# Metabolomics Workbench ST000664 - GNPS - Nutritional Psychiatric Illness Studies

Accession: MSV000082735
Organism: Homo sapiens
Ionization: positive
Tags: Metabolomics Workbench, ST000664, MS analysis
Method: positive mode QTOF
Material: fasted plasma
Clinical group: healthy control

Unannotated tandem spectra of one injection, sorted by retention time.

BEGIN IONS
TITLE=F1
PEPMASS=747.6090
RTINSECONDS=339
689.555 999
184.072 670
729.600 40
END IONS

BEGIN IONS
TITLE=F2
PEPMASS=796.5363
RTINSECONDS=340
796.538 999
711.537 132
613.478 106
737.465 43
184.073 37
737.496 36
652.454 33
738.542 32
528.474 29
738.521 20
END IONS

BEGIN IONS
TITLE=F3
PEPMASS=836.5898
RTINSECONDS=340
778.532 999
836.588 253
184.073 111
END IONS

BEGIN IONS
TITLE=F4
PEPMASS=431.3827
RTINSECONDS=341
237.083 999
431.377 966
195.036 670
116.967 171
166.095 160
165.090 109
152.991 48
178.091 46
END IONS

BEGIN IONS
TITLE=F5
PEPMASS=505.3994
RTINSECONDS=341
59.063 999
505.397 983
429.359 109
END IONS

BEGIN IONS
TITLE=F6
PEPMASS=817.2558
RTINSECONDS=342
817.259 999
184.074 200
759.554 138
752.522 124
758.554 86
185.080 74
59.063 69
605.052 62
723.532 54
802.531 43
END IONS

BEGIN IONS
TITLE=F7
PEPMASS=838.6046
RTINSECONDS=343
780.549 999
838.599 250
184.073 125
753.516 47
END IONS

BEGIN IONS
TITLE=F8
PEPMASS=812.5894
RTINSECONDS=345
754.533 999
184.072 143
END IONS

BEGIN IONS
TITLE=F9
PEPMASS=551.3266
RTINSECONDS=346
439.203 999
551.322 994
495.266 614
383.141 461
327.077 277
END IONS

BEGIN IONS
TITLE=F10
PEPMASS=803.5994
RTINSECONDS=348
620.469 999
744.458 987
184.073 581
619.468 164
743.458 92
730.528 81
752.508 62
598.498 60
745.555 59
780.558 57
END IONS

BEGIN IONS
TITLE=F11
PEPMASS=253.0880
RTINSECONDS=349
195.036 999
116.968 596
59.063 463
253.090 133
134.978 57
END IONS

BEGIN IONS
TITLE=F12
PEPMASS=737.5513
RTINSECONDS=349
737.549 999
678.480 191
554.491 134
596.476 19
59.064 11
184.072 9
END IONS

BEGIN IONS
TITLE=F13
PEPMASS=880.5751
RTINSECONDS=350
603.532 999
880.579 231
863.561 117
END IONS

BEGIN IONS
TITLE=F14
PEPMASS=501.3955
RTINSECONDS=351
483.390 999
341.310 355
117.038 223
396.984 77
484.360 76
397.019 69
501.400 58
427.359 54
END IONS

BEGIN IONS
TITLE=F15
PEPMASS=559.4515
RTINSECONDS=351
559.455 999
59.063 407
369.371 57
END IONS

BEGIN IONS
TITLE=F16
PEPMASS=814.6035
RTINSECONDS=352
756.550 999
814.603 172
184.073 131
END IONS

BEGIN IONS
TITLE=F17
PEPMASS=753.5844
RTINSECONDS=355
753.581 999
184.073 599
725.554 543
704.573 408
703.575 385
726.554 370
666.482 154
667.479 106
542.486 104
744.457 89
END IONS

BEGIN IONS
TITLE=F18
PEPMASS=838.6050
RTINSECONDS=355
780.548 999
838.603 128
184.073 125
END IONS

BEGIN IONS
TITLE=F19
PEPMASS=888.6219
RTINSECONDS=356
830.567 999
888.616 175
184.072 101
628.536 64
END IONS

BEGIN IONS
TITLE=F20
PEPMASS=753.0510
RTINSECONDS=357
725.552 999
703.572 656
184.073 392
666.479 259
619.465 168
542.489 160
743.461 158
753.052 136
END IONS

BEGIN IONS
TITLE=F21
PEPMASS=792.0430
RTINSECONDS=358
780.551 999
184.073 990
781.554 920
743.461 229
619.469 170
792.038 153
744.462 147
620.470 142
END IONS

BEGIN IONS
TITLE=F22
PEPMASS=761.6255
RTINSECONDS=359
703.572 999
184.073 285
END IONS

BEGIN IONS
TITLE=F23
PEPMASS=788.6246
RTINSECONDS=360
788.623 999
184.073 253
780.553 173
647.499 109
603.532 75
730.537 53
770.616 13
END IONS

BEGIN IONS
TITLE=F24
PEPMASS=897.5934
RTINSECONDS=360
703.572 999
184.073 209
897.599 182
END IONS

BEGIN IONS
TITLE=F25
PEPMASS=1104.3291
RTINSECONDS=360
703.574 999
725.553 876
1104.332 286
184.073 138
802.538 124
780.545 85
726.559 68
666.479 60
666.502 57
704.580 56
END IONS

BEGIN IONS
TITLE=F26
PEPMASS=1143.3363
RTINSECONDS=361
725.557 999
703.571 910
1143.321 846
802.538 621
726.558 576
704.584 409
803.542 355
780.555 347
781.559 241
184.074 210
END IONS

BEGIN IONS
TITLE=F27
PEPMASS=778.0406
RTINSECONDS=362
756.550 999
184.073 488
757.552 409
758.556 193
595.467 72
719.460 72
END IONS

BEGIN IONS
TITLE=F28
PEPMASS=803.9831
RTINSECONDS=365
745.552 999
184.073 253
620.471 206
744.458 196
621.483 190
745.476 185
782.557 72
744.548 52
783.573 50
619.465 47
END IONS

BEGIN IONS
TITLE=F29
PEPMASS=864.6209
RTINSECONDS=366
806.567 999
864.619 141
184.074 109
END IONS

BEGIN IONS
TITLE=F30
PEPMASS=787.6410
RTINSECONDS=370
729.584 999
184.073 343
727.560 41
END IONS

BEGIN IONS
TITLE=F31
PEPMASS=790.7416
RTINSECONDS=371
732.552 999
369.351 538
184.073 326
404.388 182
649.517 60
782.569 58
END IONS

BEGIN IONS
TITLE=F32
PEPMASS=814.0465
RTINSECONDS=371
814.042 999
756.556 704
184.073 345
629.545 156
628.539 87
502.330 80
806.567 68
673.506 42
755.603 40
782.565 39
END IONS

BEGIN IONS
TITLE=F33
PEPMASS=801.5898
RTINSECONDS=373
184.073 999
780.553 953
743.583 90
795.571 60
185.077 42
END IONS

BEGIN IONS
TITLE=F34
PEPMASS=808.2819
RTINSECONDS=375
184.073 999
185.076 342
186.078 103
805.980 63
125.000 49
END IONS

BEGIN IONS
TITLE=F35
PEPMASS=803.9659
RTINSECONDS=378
783.571 999
782.566 874
184.073 533
784.571 333
185.076 56
621.483 49
745.476 48
END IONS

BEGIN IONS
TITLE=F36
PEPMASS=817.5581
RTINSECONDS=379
759.569 999
184.073 208
758.567 75
783.566 58
806.565 51
784.570 44
END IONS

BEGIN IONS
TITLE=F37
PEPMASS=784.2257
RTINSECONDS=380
184.073 999
185.076 299
186.078 85
125.000 45
END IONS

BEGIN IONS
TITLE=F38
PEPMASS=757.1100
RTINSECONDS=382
184.073 999
86.098 58
755.534 55
754.522 50
END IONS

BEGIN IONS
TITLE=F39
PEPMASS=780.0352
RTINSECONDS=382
759.570 999
758.566 794
184.073 598
760.571 537
721.476 101
597.485 86
185.077 62
END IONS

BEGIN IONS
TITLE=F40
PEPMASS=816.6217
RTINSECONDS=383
758.566 999
184.073 149
816.618 149
END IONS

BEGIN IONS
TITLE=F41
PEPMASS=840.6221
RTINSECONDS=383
782.566 999
840.612 205
184.073 130
END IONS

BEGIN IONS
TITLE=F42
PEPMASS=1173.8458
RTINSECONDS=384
758.565 999
782.567 828
806.563 486
780.549 384
759.571 380
783.572 372
1173.845 309
807.568 300
808.581 264
830.556 212
END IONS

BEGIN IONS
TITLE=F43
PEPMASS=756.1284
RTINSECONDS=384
184.072 999
185.079 46
END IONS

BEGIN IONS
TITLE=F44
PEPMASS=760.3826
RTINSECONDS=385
184.073 999
185.076 500
186.078 241
758.131 96
125.000 62
END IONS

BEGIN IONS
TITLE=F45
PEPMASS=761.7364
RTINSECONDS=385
184.073 999
185.076 511
186.078 391
759.127 60
187.080 57
END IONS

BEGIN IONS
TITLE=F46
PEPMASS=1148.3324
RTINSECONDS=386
780.547 999
758.566 723
1148.333 223
759.574 76
721.474 74
781.547 73
184.073 61
END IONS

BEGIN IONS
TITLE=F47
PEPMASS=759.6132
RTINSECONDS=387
184.073 999
185.076 415
757.137 229
125.000 114
184.963 72
497.341 54
86.098 48
184.850 48
496.338 40
END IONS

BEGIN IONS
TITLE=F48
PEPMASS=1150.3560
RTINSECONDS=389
758.568 999
784.580 456
759.572 248
782.566 122
783.572 109
184.073 90
760.572 68
END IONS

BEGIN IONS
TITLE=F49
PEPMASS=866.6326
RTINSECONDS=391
808.581 999
866.631 179
184.073 107
END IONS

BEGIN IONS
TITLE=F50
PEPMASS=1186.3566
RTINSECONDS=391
1186.343 999
806.563 958
784.587 724
758.567 656
808.582 598
780.544 439
830.559 397
782.568 370
807.574 244
759.563 222
END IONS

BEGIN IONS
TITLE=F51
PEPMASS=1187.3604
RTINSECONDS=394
784.576 999
808.580 745
806.563 715
1187.349 473
758.565 420
782.564 308
785.587 253
807.569 253
759.570 188
184.072 187
END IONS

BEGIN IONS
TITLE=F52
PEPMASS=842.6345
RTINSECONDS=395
784.582 999
842.633 149
184.074 119
END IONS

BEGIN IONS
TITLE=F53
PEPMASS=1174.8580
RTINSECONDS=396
784.580 999
758.566 598
808.580 431
806.563 397
785.584 293
1174.850 290
759.571 209
780.548 206
807.563 203
782.569 180
END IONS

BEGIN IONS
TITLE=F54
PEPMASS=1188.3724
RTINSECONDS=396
784.583 999
808.579 660
809.585 194
785.585 178
184.073 90
758.563 86
806.567 73
810.586 65
759.569 61
807.563 60
END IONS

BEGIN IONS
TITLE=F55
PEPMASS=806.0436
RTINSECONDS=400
784.580 999
184.073 926
785.586 890
786.590 388
747.491 135
623.497 113
185.075 49
END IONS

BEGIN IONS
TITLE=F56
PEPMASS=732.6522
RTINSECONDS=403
184.073 999
185.076 273
714.596 71
END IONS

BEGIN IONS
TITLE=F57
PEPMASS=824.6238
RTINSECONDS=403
766.573 999
184.074 178
END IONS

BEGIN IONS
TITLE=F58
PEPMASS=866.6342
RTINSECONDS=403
808.581 999
866.634 163
184.073 103
END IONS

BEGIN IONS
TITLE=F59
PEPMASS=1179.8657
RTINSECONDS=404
784.585 999
808.584 802
758.567 506
785.589 423
772.591 414
809.583 410
742.569 402
768.583 401
773.591 373
734.567 354
END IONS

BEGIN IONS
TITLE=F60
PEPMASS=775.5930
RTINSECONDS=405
386.276 999
385.273 868
634.525 563
390.276 520
391.278 420
184.073 364
185.076 106
757.532 83
186.078 80
509.282 78
END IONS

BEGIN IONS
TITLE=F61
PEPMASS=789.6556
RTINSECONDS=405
731.599 999
184.073 613
730.483 255
437.311 77
784.578 71
772.572 61
729.472 55
606.489 43
END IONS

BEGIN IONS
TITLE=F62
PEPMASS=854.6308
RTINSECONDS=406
796.579 999
854.630 242
184.073 107
END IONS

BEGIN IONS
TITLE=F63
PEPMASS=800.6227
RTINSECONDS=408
742.572 999
184.073 281
END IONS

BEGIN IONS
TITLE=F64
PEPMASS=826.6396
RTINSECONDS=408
768.587 999
826.636 200
184.073 131
END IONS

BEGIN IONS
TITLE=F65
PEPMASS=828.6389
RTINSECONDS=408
770.592 999
828.634 318
184.073 160
769.584 127
END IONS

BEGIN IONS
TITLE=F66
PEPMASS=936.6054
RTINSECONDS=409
742.569 999
936.600 249
184.073 115
END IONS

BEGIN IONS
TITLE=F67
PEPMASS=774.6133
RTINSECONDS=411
385.273 999
184.073 635
390.275 462
633.521 292
185.076 156
760.586 69
508.281 64
186.077 61
772.584 44
END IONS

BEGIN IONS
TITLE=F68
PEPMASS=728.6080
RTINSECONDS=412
710.591 999
587.530 812
548.540 478
264.269 281
530.528 154
586.531 122
338.279 112
236.238 101
337.276 85
566.549 84
END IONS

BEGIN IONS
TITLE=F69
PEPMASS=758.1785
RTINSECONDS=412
184.074 999
185.077 44
END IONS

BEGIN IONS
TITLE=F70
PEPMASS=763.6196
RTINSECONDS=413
184.074 999
185.077 441
186.078 318
187.081 44
761.142 44
END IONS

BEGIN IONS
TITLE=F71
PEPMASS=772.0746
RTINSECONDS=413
184.074 999
760.583 557
761.588 426
723.494 107
772.079 101
724.495 64
185.077 60
599.501 58
600.501 45
END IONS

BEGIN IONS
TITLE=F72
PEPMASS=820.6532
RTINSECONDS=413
762.590 999
184.074 743
761.586 139
185.077 49
END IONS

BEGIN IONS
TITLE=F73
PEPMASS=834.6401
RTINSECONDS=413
184.074 999
831.921 248
125.001 91
524.371 73
184.964 62
END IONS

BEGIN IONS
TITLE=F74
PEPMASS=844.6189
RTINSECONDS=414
844.621 999
786.598 631
184.074 262
835.601 157
836.609 149
834.599 113
837.609 63
END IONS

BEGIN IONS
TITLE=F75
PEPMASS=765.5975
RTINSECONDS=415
580.535 999
624.541 800
184.072 511
186.079 227
185.075 170
706.486 141
187.080 103
579.543 102
707.559 85
761.573 83
END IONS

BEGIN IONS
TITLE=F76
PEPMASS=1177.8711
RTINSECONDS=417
760.582 999
810.596 538
761.582 456
834.602 425
786.595 371
811.601 261
835.601 204
184.074 201
784.578 142
782.562 122
END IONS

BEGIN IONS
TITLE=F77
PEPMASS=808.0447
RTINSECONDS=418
787.602 999
786.599 710
184.074 463
788.605 445
185.076 51
749.509 43
END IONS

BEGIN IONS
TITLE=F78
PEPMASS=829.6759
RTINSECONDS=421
829.668 999
184.073 329
771.598 65
811.672 23
787.601 17
END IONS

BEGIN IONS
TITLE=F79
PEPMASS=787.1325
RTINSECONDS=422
184.073 999
185.076 130
125.000 78
784.070 46
END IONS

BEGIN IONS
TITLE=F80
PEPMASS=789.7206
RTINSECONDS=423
184.073 999
185.076 477
186.078 342
787.075 67
187.081 46
END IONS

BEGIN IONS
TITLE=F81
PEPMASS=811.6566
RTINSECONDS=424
184.073 999
185.076 390
808.996 138
125.000 59
END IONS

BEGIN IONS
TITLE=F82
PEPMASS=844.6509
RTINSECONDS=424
786.597 999
844.649 145
184.074 117
END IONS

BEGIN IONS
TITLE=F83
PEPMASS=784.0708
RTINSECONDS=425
184.073 999
185.077 56
END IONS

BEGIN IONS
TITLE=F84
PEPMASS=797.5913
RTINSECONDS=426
786.597 999
184.073 735
749.506 151
625.514 111
787.601 68
185.076 64
656.557 61
788.603 52
789.609 49
END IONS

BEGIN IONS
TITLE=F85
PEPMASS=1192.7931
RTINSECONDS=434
1192.796 999
259.169 190
1063.644 168
786.598 149
1119.707 127
1007.581 92
812.610 88
1175.770 74
787.596 60
813.610 53
END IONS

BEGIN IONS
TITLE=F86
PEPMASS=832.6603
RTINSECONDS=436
774.599 999
773.509 234
649.516 212
184.073 178
812.617 59
END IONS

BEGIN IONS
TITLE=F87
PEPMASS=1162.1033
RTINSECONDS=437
610.587 999
786.595 67
534.508 65
787.605 56
1162.111 55
END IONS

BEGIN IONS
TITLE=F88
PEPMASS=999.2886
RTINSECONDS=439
999.288 999
812.613 150
355.067 141
445.114 109
371.097 86
964.266 83
429.081 81
372.101 66
356.066 60
430.090 52
END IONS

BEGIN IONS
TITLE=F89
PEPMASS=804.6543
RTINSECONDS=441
746.602 999
663.568 186
184.073 157
END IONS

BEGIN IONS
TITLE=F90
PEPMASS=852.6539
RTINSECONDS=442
794.600 999
852.644 378
184.073 129
END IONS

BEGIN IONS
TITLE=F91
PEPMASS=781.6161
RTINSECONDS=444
781.608 999
722.542 207
598.552 111
184.073 54
640.566 45
388.293 15
389.296 14
END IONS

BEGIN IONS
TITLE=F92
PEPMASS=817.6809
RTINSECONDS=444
759.631 999
817.673 729
184.073 325
759.558 90
END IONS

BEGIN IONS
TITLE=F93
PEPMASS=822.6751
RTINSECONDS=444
764.602 999
184.073 973
763.597 136
185.076 58
END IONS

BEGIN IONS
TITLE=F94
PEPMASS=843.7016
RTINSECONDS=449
785.648 999
843.700 190
184.074 186
END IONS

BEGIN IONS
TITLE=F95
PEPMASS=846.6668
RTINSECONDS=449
788.610 999
846.658 195
184.074 111
END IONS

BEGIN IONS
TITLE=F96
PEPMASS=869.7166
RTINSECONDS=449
811.663 999
184.074 168
869.714 160
END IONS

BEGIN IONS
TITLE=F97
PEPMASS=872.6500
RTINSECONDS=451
872.649 999
814.625 805
184.074 170
813.614 47
END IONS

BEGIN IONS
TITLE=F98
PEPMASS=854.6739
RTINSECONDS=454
796.616 999
854.667 273
184.073 103
END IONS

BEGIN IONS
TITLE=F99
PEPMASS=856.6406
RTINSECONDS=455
856.637 999
798.626 259
184.073 123
797.617 13
END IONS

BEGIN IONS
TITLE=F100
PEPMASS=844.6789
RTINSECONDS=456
786.598 999
184.074 119
END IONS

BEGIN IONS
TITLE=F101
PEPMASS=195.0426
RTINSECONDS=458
116.969 999
88.938 129
114.953 70
134.980 63
END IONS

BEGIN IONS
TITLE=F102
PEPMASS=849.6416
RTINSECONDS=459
849.649 999
791.620 131
184.073 129
790.612 21
185.077 18
790.542 6
END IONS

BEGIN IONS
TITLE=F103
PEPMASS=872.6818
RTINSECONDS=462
814.627 999
184.073 108
END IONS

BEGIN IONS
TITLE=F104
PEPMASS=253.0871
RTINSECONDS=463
195.036 999
116.968 666
59.063 416
253.089 133
134.978 54
END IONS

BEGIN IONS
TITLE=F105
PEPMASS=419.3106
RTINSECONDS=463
419.313 999
410.309 297
314.985 149
149.023 142
195.027 68
162.949 60
57.074 58
345.213 45
250.258 39
240.032 38
END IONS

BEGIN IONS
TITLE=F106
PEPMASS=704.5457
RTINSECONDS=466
184.072 999
313.272 741
392.290 491
563.535 260
185.074 155
430.372 130
687.546 125
495.252 89
307.301 78
59.063 65
END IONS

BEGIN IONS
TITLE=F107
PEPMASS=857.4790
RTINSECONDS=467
799.664 999
184.073 169
857.480 125
195.035 62
END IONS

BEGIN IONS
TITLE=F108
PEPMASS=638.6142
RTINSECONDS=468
603.524 999
339.283 177
340.291 161
338.277 161
621.532 141
341.295 110
337.276 70
END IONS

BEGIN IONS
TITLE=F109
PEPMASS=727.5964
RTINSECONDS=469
727.589 999
59.063 182
END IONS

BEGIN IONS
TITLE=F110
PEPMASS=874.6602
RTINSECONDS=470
874.661 999
816.655 358
184.073 165
815.678 30
815.638 20
END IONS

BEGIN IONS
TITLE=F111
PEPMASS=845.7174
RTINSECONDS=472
787.662 999
184.073 190
845.717 149
END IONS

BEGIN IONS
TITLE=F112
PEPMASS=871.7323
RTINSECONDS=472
813.678 999
184.073 172
871.731 130
END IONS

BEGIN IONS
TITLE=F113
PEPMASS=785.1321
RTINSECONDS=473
184.073 999
766.649 258
264.265 224
604.594 196
767.666 175
605.598 114
725.508 88
767.640 84
586.586 84
766.670 71
END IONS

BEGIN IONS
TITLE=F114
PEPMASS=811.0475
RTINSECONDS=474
751.576 999
627.580 675
792.665 312
184.073 266
630.615 168
626.579 151
750.574 118
264.268 117
808.572 58
787.664 56
END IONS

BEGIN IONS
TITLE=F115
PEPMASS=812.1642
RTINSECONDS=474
809.645 999
810.648 940
184.073 928
787.664 726
788.669 563
812.162 295
750.572 207
776.588 185
751.576 162
627.587 124
END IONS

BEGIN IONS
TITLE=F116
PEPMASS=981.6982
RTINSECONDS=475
787.664 999
981.692 220
184.073 130
END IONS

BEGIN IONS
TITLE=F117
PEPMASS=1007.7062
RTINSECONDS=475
813.678 999
1007.701 223
184.073 118
END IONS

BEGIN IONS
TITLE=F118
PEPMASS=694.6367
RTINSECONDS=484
579.529 999
694.628 244
100.112 96
634.473 58
END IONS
